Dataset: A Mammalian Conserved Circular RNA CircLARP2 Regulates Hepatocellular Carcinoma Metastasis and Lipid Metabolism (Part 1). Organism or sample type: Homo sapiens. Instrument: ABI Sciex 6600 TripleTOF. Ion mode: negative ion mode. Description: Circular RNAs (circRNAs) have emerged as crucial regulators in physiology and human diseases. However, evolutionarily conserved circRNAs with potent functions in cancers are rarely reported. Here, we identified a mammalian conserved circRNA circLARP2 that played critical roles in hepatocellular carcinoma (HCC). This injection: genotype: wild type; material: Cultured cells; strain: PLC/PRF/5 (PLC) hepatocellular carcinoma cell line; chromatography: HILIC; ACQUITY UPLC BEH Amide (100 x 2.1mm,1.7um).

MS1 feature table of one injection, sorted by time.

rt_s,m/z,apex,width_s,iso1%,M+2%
259,391.209,1.7e5,9,-,-
259,446.162,1.4e5,9,29,-
259,301.239,1.3e5,9,-,-
259,583.138,1.2e5,11,35,-
259,941.638,1.1e5,6,-,-
259,861.361,9.3e4,9,-,-
260,589.155,1.8e5,11,35,-
260,400.157,1.6e5,11,-,-
270,547.183,3.1e5,9,24,-
270,541.166,1.8e5,9,26,-
270,420.298,1.1e5,11,-,-
271,393.279,7.8e5,10,23,34
271,417.225,2.2e5,9,26,-
271,485.213,2.1e5,7,21,-
271,381.175,1.7e5,10,30,-
271,609.154,1.4e5,8,-,-
271,677.142,1.3e5,8,-,-
271,621.188,1.2e5,5,-,-
272,349.237,6.9e5,7,20,-
272,411.208,6.7e5,9,28,-
272,479.196,3.1e5,9,27,-
272,615.171,2.5e5,9,31,-
272,553.200,1.5e5,8,31,-
272,683.159,1.4e5,9,31,-
273,281.249,1.2e6,7,19,-
273,502.225,2.5e5,10,38,-
273,723.599,1.5e5,8,53,-
273,473.272,1.1e5,12,-,-
274,570.213,9.3e4,10,-,-
275,580.400,1.1e5,10,-,-
278,504.867,1.2e5,116,-,-
278,566.838,9.7e4,103,-,-
284,427.302,1.3e5,10,27,-
300,560.335,3.0e5,13,30,-
301,628.323,1.2e5,13,40,-
301,622.306,9.6e4,12,-,-
315,706.825,9.4e4,37,-,-
327,459.329,1.7e5,10,35,-
356,624.427,1.0e5,11,-,-
358,443.249,7.0e5,14,37,12
358,650.443,2.4e5,14,41,-
358,559.218,1.1e5,10,34,-
359,368.891,2.2e5,194,-,-
359,489.255,1.4e5,14,33,-
360,359.155,1.0e5,14,-,-
363,506.363,1.4e5,13,34,-
365,583.379,4.6e5,10,34,34
367,430.863,1.1e5,13,-,-
368,306.920,2.4e5,148,-,-
369,1368.766,1.3e5,11,60,-
369,572.855,1.1e5,100,-,-
370,550.867,2.2e5,36,-,-
370,488.896,2.0e5,53,-,-
370,232.915,1.8e5,87,-,-
370,552.872,1.1e5,10,-,-
371,452.924,5.3e5,15,-,-
371,414.891,3.3e5,13,-,-
371,520.912,3.3e5,16,-,-
371,420.908,2.5e5,38,-,-
371,712.841,2.4e5,8,-,-
371,352.921,2.0e5,13,-,-
371,262.938,2.0e5,12,-,-
371,424.913,1.9e5,13,-,-
371,530.868,1.8e5,10,-,-
371,238.932,1.7e5,140,-,-
371,718.858,1.7e5,10,-,-
371,225.898,1.7e5,14,-,-
371,365.886,1.6e5,12,-,-
371,336.943,1.4e5,15,-,-
371,1063.450,1.4e5,11,58,-
371,282.937,1.2e5,16,-,-
371,433.874,1.2e5,14,-,-
371,468.898,1.2e5,14,-,-
371,398.913,1.1e5,12,-,-
371,656.887,1.0e5,6,-,-
371,624.871,9.7e4,83,-,-
371,209.927,9.6e4,15,-,-
372,384.937,8.9e5,19,-,-
372,440.890,7.9e5,12,-,-
372,514.895,6.6e5,11,-,-
372,508.878,5.5e5,11,14,-
372,230.956,5.4e5,11,-,-
372,1326.757,4.3e5,9,75,38
372,576.865,3.8e5,12,-,-
372,249.979,3.1e5,10,-,-
372,371.902,2.9e5,10,-,-
372,339.201,2.7e5,12,33,-
372,644.853,2.6e5,10,-,-
372,285.909,2.2e5,9,-,-
372,556.883,1.8e5,17,-,-
372,303.914,1.7e5,8,-,-
372,570.849,1.5e5,11,-,-
372,323.221,1.5e5,7,-,-
372,416.897,1.3e5,13,-,-
372,322.905,1.3e5,11,-,-
372,256.996,1.1e5,12,-,-
372,346.903,1.0e5,9,-,-
372,492.900,1.0e5,119,-,-
372,466.901,1.0e5,8,-,-
373,446.907,1.2e6,12,10,-
